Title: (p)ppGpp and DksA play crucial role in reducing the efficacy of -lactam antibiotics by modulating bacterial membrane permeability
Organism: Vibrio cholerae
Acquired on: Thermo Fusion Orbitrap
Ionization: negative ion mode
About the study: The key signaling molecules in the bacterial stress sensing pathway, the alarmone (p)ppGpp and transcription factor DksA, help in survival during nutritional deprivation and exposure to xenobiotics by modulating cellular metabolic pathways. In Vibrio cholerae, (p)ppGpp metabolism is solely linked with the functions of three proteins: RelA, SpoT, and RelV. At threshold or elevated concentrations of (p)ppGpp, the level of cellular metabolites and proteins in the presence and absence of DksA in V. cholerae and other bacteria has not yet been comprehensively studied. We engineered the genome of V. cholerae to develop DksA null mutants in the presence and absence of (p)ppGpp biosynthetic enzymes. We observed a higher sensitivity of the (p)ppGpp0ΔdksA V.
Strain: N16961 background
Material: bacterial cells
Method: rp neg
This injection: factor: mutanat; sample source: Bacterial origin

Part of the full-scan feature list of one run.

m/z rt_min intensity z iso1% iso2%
420.8413 2.35 1.0e4 - - -
76.0119 2.35 6.9e3 - - -
224.9088 2.35 6.9e3 - - -
488.8288 2.35 6.8e3 - - -
289.8857 2.35 6.5e3 - - -
237.9078 2.35 6.1e3 - - -
235.9087 2.35 5.0e3 - - -
157.8629 2.35 4.8e3 - - -
153.8998 2.35 4.2e3 - - -
244.9856 2.35 4.0e3 - - -
265.8901 2.35 3.8e3 - - -
334.8802 2.35 3.4e3 - - -
163.9135 2.35 2.9e3 - - -
150.9828 2.38 1.7e4 - - -
302.8989 2.38 6.8e3 - - -
283.9134 2.38 5.5e3 - - -
533.1741 2.38 4.1e3 - - -
159.8867 2.38 2.9e3 - - -
346.0560 2.41 1.9e4 - - -
173.9261 2.41 1.2e4 - - -
163.8468 2.41 9.6e3 - - -
316.0416 2.41 8.3e3 - - -
188.9331 2.41 7.3e3 - - -
324.9896 2.41 6.9e3 - - -
134.9878 2.41 6.2e3 - - -
295.9054 2.41 5.3e3 - - -
350.8584 2.41 4.1e3 - - -
365.8493 2.41 3.9e3 - - -
121.9044 2.41 3.1e3 - - -
180.0666 2.44 2.1e4 - - -
387.9850 2.44 6.3e3 - - -
115.0147 2.44 4.9e3 - - -
392.9768 2.44 3.9e3 - - -
152.9253 2.44 3.1e3 - - -
306.0581 2.47 3.4e4 - - -
279.0391 2.47 2.1e4 - - -
127.0148 2.47 2.1e4 - - -
203.9366 2.47 1.2e4 - - -
136.8628 2.47 7.4e3 - - -
556.8161 2.47 4.0e3 - - -
235.9605 2.47 3.8e3 - - -
118.9324 2.47 3.7e3 - - -
264.9347 2.47 3.6e3 - - -
213.8732 2.50 6.7e3 - - -
311.0500 2.50 6.6e3 - - -
281.0362 2.50 5.6e3 - - -
363.8757 2.50 3.9e3 - - -
165.9291 2.50 3.7e3 - - -
223.9019 2.50 3.4e3 - - -
456.8787 2.50 2.6e3 - - -
267.8481 2.53 3.3e4 - - -
303.9137 2.53 3.1e4 - - -
103.0399 2.53 1.7e4 - - -
127.8701 2.53 1.3e4 - - -
164.9474 2.53 1.1e4 - - -
424.8182 2.53 9.1e3 - - -
325.9012 2.53 8.4e3 - - -
223.9629 2.53 5.9e3 - - -
228.9047 2.53 4.9e3 - - -
159.8938 2.53 4.6e3 - - -
437.8487 2.53 3.3e3 - - -
257.9190 2.53 3.2e3 - - -
229.0355 2.53 3.2e3 - - -
196.9219 2.53 3.1e3 - - -
297.8273 2.53 2.9e3 - - -
130.9575 2.53 2.3e3 - - -
245.8950 2.56 1.9e4 - - -
91.0143 2.56 1.2e4 - - -
90.7736 2.56 5.3e3 - - -
262.9119 2.56 5.0e3 - - -
263.8558 2.56 4.0e3 - - -
201.1133 2.56 3.9e3 - - -
357.8729 2.56 3.5e3 - - -
363.8931 2.56 3.4e3 - - -
135.0307 2.56 3.3e3 - - -
188.9419 2.56 2.8e3 - - -
236.9296 2.59 2.3e4 - - -
127.0399 2.59 1.7e4 - - -
180.8996 2.59 1.6e4 - - -
197.8898 2.59 1.4e4 - - -
171.0298 2.59 1.3e4 - - -
195.9679 2.59 9.6e3 - - -
199.8869 2.59 5.7e3 - - -
282.8802 2.59 3.8e3 - - -
313.9380 2.59 3.1e3 - - -
269.2125 2.59 2.8e3 - - -
228.9603 2.62 2.1e4 - - -
209.8338 2.62 2.0e4 - - -
90.9926 2.62 1.5e4 - - -
123.9463 2.62 8.3e3 - - -
208.9367 2.62 6.0e3 - - -
247.8850 2.62 4.6e3 - - -
177.8447 2.62 4.0e3 - - -
213.8831 2.62 3.8e3 - - -
269.9066 2.62 3.7e3 - - -
165.8439 2.62 3.4e3 - - -
160.8437 2.62 3.3e3 - - -
195.8552 2.62 3.0e3 - - -
88.9879 2.65 1.3e4 - - -
439.8886 2.65 9.3e3 - - -
136.8629 2.65 8.9e3 - - -
189.8706 2.65 7.9e3 - - -
416.8469 2.65 7.8e3 - - -
214.8926 2.65 5.0e3 - - -
191.9310 2.65 4.3e3 - - -
182.9000 2.65 4.0e3 - - -
303.8962 2.65 3.8e3 - - -
617.2251 2.65 3.4e3 - - -
220.1469 2.68 1.2e4 - - -
91.2349 2.68 6.0e3 - - -
179.9811 2.68 5.5e3 - - -
94.9249 2.68 3.7e3 - - -
277.0118 2.68 3.7e3 - - -
164.8959 2.68 3.6e3 - - -
124.8944 2.68 3.5e3 - - -
151.0399 2.68 2.6e3 - - -
335.8911 2.71 2.1e4 - - -
142.9961 2.71 1.0e4 - - -
276.0178 2.71 9.1e3 - - -
365.8839 2.71 8.6e3 - - -
90.7730 2.71 6.1e3 - - -
203.8444 2.71 5.6e3 - - -
369.8440 2.71 4.5e3 - - -
389.0791 2.71 4.3e3 - - -
209.9268 2.71 3.2e3 - - -
123.0198 2.71 2.9e3 - - -
275.0100 2.74 1.8e4 - - -
90.9932 2.74 1.6e4 - - -
91.0142 2.74 1.4e4 - - -
321.0155 2.74 1.0e4 - - -
148.0614 2.74 7.6e3 - - -
324.8809 2.74 6.6e3 - - -
342.9973 2.74 5.5e3 - - -
106.9435 2.74 4.3e3 - - -
181.9377 2.74 4.1e3 - - -
174.0019 2.74 3.4e3 - - -
85.0293 2.74 3.3e3 - - -
192.9288 2.77 3.2e4 - - -
231.8714 2.77 1.1e4 - - -
91.0116 2.77 9.9e3 - - -
119.9074 2.77 8.7e3 - - -
229.0831 2.77 7.6e3 - - -
286.9084 2.77 5.4e3 - - -
182.9547 2.77 4.0e3 - - -
297.0859 2.80 1.2e4 - - -
664.0566 2.80 1.2e4 - - -
464.0984 2.80 8.3e3 - - -
209.0042 2.80 5.5e3 - - -
404.1313 2.80 5.0e3 - - -
257.9549 2.80 4.4e3 - - -
161.8756 2.80 3.7e3 - - -
732.0444 2.80 3.1e3 - - -
72.9929 2.83 1.9e4 - - -
375.8438 2.83 5.7e3 - - -
387.8755 2.83 3.8e3 - - -
118.9322 2.83 3.3e3 - - -
420.8688 2.83 3.1e3 - - -
671.1688 2.83 2.2e3 - - -
296.9477 2.85 4.2e3 - - -
174.8870 2.85 4.2e3 - - -
155.8655 2.85 4.0e3 - - -
179.0349 2.85 3.8e3 - - -
269.9066 2.85 3.5e3 - - -
136.8629 2.88 8.9e3 - - -
342.9478 2.88 3.7e3 - - -
200.0565 2.88 3.4e3 - - -
159.9862 2.88 2.8e3 - - -
107.9937 2.88 2.6e3 - - -
347.0475 2.91 9.5e3 - - -
239.0675 2.91 8.8e3 - - -
342.0556 2.91 8.7e3 - - -
186.9294 2.91 5.3e3 - - -
191.9313 2.91 5.2e3 - - -
220.8452 2.91 5.0e3 - - -
315.0368 2.91 4.9e3 - - -
228.9047 2.91 4.5e3 - - -
181.9472 2.91 4.5e3 - - -
511.7922 2.91 3.8e3 - - -
103.0399 2.94 2.9e4 - - -
279.0600 2.94 1.8e4 - - -
289.1043 2.94 1.6e4 - - -
325.0655 2.94 1.4e4 - - -
210.9497 2.94 8.5e3 - - -
163.9287 2.94 7.7e3 - - -
355.9951 2.94 5.4e3 - - -
511.8531 2.94 3.9e3 - - -
250.1450 2.94 3.4e3 - - -
218.8762 2.94 3.0e3 - - -
161.0454 2.97 2.2e4 - - -
201.0381 2.97 1.4e4 - - -
218.0282 2.97 8.1e3 - - -
357.0032 2.97 4.6e3 - - -
188.8614 2.97 3.7e3 - - -
247.8926 2.97 2.6e3 - - -
162.9823 3.00 1.4e4 - - -
205.0354 3.00 1.3e4 - - -
215.8868 3.00 1.1e4 - - -
118.9924 3.00 8.8e3 - - -
217.8839 3.00 8.7e3 - - -
263.8896 3.00 6.8e3 - - -
235.9446 3.00 6.7e3 - - -
182.9193 3.00 5.7e3 - - -
124.0402 3.00 4.9e3 - - -
135.0309 3.00 4.7e3 - - -
357.8730 3.00 4.6e3 - - -
158.8466 3.00 3.7e3 - - -
164.0352 3.00 3.2e3 - - -
174.0019 3.00 3.2e3 - - -
301.9182 3.00 3.1e3 - - -
456.8791 3.00 2.6e3 - - -
127.0011 3.00 2.3e3 - - -
252.9968 3.03 1.7e4 - - -
261.8926 3.03 1.4e4 - - -
90.9954 3.03 1.0e4 - - -
292.9090 3.03 9.7e3 - - -
253.8608 3.03 8.7e3 - - -
251.8637 3.03 8.5e3 - - -
271.9213 3.03 8.4e3 - - -
225.9157 3.03 8.0e3 - - -
281.9502 3.03 7.9e3 - - -
311.8750 3.03 7.0e3 - - -
350.0761 3.03 5.4e3 - - -
140.0352 3.03 3.6e3 - - -
334.8803 3.03 2.9e3 - - -
136.8944 3.03 2.9e3 - - -
655.1093 3.06 1.6e4 - - -
670.1651 3.06 1.0e4 - - -
677.0912 3.06 6.6e3 - - -
90.7736 3.06 4.8e3 - - -
665.0619 3.06 4.2e3 - - -
143.1076 3.06 3.9e3 - - -
228.0514 3.09 1.6e4 - - -
268.0440 3.09 7.1e3 - - -
307.8959 3.09 4.7e3 - - -
223.9018 3.09 4.6e3 - - -
342.8250 3.09 4.0e3 - - -
291.8837 3.09 3.8e3 - - -
186.9340 3.09 3.6e3 - - -
256.8934 3.12 1.2e4 - - -
90.9955 3.12 1.0e4 - - -
159.8938 3.12 5.4e3 - - -
212.8846 3.12 3.8e3 - - -
191.9305 3.12 3.6e3 - - -
112.0038 3.12 3.2e3 - - -
233.9358 3.12 2.6e3 - - -
112.0402 3.12 2.4e3 - - -
371.9011 3.15 2.6e4 - - -
218.0493 3.15 1.2e4 - - -
164.0577 3.15 7.8e3 - - -
266.8509 3.15 4.9e3 - - -
217.8502 3.15 4.8e3 - - -
343.8674 3.15 4.5e3 - - -
118.9323 3.15 3.7e3 - - -
155.0349 3.15 3.7e3 - - -
244.8846 3.15 3.6e3 - - -
329.8387 3.15 2.9e3 - - -
74.0245 3.15 2.3e3 - - -
218.0671 3.18 9.0e3 - - -
350.9285 3.18 4.8e3 - - -
155.0712 3.18 4.1e3 - - -
264.9346 3.18 3.9e3 - - -
169.0869 3.18 3.5e3 - - -
297.8618 3.18 2.9e3 - - -
296.9476 3.18 2.9e3 - - -
136.8629 3.21 9.0e3 - - -
207.9761 3.21 5.1e3 - - -
117.9357 3.21 4.7e3 - - -
211.9145 3.21 4.3e3 - - -
213.1133 3.21 2.6e3 - - -
507.8760 3.24 3.9e3 - - -
222.8424 3.24 3.7e3 - - -
125.0242 3.24 2.7e3 - - -
392.8685 3.27 6.6e3 - - -
234.8559 3.27 5.5e3 - - -
203.8444 3.27 5.1e3 - - -
363.8931 3.27 4.0e3 - - -
244.9856 3.27 3.7e3 - - -
246.9653 3.27 3.3e3 - - -
437.8316 3.27 3.0e3 - - -
297.8274 3.27 2.9e3 - - -
192.9288 3.30 3.1e4 - - -
388.8914 3.30 7.5e3 - - -
295.9054 3.30 4.7e3 - - -
88.0120 3.30 4.1e3 - - -
365.8493 3.30 3.9e3 - - -
560.7933 3.30 3.2e3 - - -
277.8769 3.33 8.1e3 - - -
297.9008 3.33 5.6e3 - - -
263.9556 3.33 4.6e3 - - -
240.9288 3.33 3.9e3 - - -
359.8712 3.33 3.0e3 - - -
314.8520 3.33 2.8e3 - - -
136.8630 3.36 8.7e3 - - -
492.8057 3.36 5.3e3 - - -
125.0355 3.36 4.9e3 - - -
387.8755 3.36 3.7e3 - - -
85.0293 3.36 3.7e3 - - -
277.0119 3.36 3.0e3 - - -
183.0662 3.36 3.0e3 - - -
246.9266 3.36 2.6e3 - - -
132.8677 3.39 3.1e4 - - -
209.9491 3.39 1.3e4 - - -
127.0399 3.39 1.1e4 - - -
114.9897 3.39 6.8e3 - - -
230.0283 3.39 6.2e3 - - -
102.9333 3.39 4.9e3 - - -
91.2348 3.39 4.9e3 - - -
228.9047 3.39 4.6e3 - - -
171.8319 3.39 3.9e3 - - -
213.0381 3.42 2.4e4 - - -
396.8914 3.42 7.1e3 - - -
289.9733 3.42 6.9e3 - - -
191.9309 3.42 4.4e3 - - -
374.9069 3.42 4.0e3 - - -
123.0198 3.42 3.6e3 - - -
257.9187 3.42 3.5e3 - - -
112.0038 3.42 3.3e3 - - -
91.0546 3.42 3.1e3 - - -
274.8590 3.42 2.9e3 - - -
164.8956 3.42 2.8e3 - - -
192.9288 3.44 2.9e4 - - -
421.8837 3.44 6.1e3 - - -
365.8889 3.44 5.9e3 - - -
213.0041 3.44 5.8e3 - - -
263.8558 3.44 4.9e3 - - -
118.9326 3.44 3.4e3 - - -
174.0019 3.47 4.6e3 - - -
657.1334 3.47 4.0e3 - - -
316.8749 3.47 3.9e3 - - -
151.0399 3.47 3.5e3 - - -
165.8439 3.47 3.3e3 - - -
250.9209 3.47 3.1e3 - - -
174.8287 3.47 2.8e3 - - -
443.8655 3.50 1.0e4 - - -
370.8864 3.50 5.9e3 - - -
460.8559 3.50 5.3e3 - - -
115.0147 3.50 5.2e3 - - -
443.8311 3.50 4.6e3 - - -
469.9133 3.50 3.9e3 - - -
101.9336 3.50 3.3e3 - - -
90.9527 3.50 3.3e3 - - -
194.8557 3.50 3.2e3 - - -
138.9067 3.50 3.2e3 - - -
479.8685 3.50 2.8e3 - - -
283.1917 3.50 2.5e3 - - -
207.9187 3.53 1.7e4 - - -
403.8787 3.53 4.8e3 - - -
173.1182 3.53 4.7e3 - - -
94.9948 3.53 3.8e3 - - -
156.0301 3.53 3.6e3 - - -
414.7895 3.53 3.2e3 - - -
159.8599 3.53 3.1e3 - - -
188.9419 3.53 3.0e3 - - -
292.8700 3.53 2.7e3 - - -
176.9602 3.53 2.4e3 - - -
188.0564 3.56 1.3e4 - - -
170.0458 3.56 1.2e4 - - -
345.0802 3.56 1.1e4 - - -
143.9353 3.56 1.0e4 - - -
211.9145 3.56 4.8e3 - - -
462.8788 3.56 4.4e3 - - -
437.8486 3.56 4.3e3 - - -
514.8937 3.56 4.0e3 - - -
384.8623 3.56 3.7e3 - - -
124.8944 3.56 3.1e3 - - -
463.8962 3.56 3.1e3 - - -
269.9066 3.56 2.9e3 - - -
229.8743 3.59 2.8e4 - - -
361.8724 3.59 5.1e3 - - -
246.8645 3.59 5.0e3 - - -
174.8871 3.59 3.3e3 - - -
243.9471 3.59 3.2e3 - - -
223.8396 3.62 8.5e3 - - -
749.1330 3.62 7.1e3 - - -
393.8499 3.62 3.3e3 - - -
353.8962 3.65 1.5e4 - - -
269.8452 3.65 7.9e3 - - -
303.8965 3.65 4.0e3 - - -
313.9382 3.65 3.1e3 - - -
282.8803 3.65 2.9e3 - - -
91.0142 3.68 1.4e4 - - -
170.8708 3.68 1.0e4 - - -
90.9954 3.68 9.8e3 - - -
248.8872 3.68 4.7e3 - - -
700.0780 3.68 4.1e3 - - -
374.9069 3.68 4.0e3 - - -
456.8788 3.68 3.9e3 - - -
177.8447 3.68 3.8e3 - - -
117.9357 3.68 3.5e3 - - -
385.8678 3.68 3.3e3 - - -
228.9048 3.68 3.2e3 - - -
152.9253 3.68 2.8e3 - - -
117.9285 3.71 3.3e4 - - -
286.9084 3.71 3.5e3 - - -
277.0117 3.71 3.3e3 - - -
127.0017 3.71 3.0e3 - - -
156.8947 3.71 2.4e3 - - -
281.0257 3.74 3.0e4 - - -
307.8906 3.74 2.2e4 - - -
163.0400 3.74 1.5e4 - - -
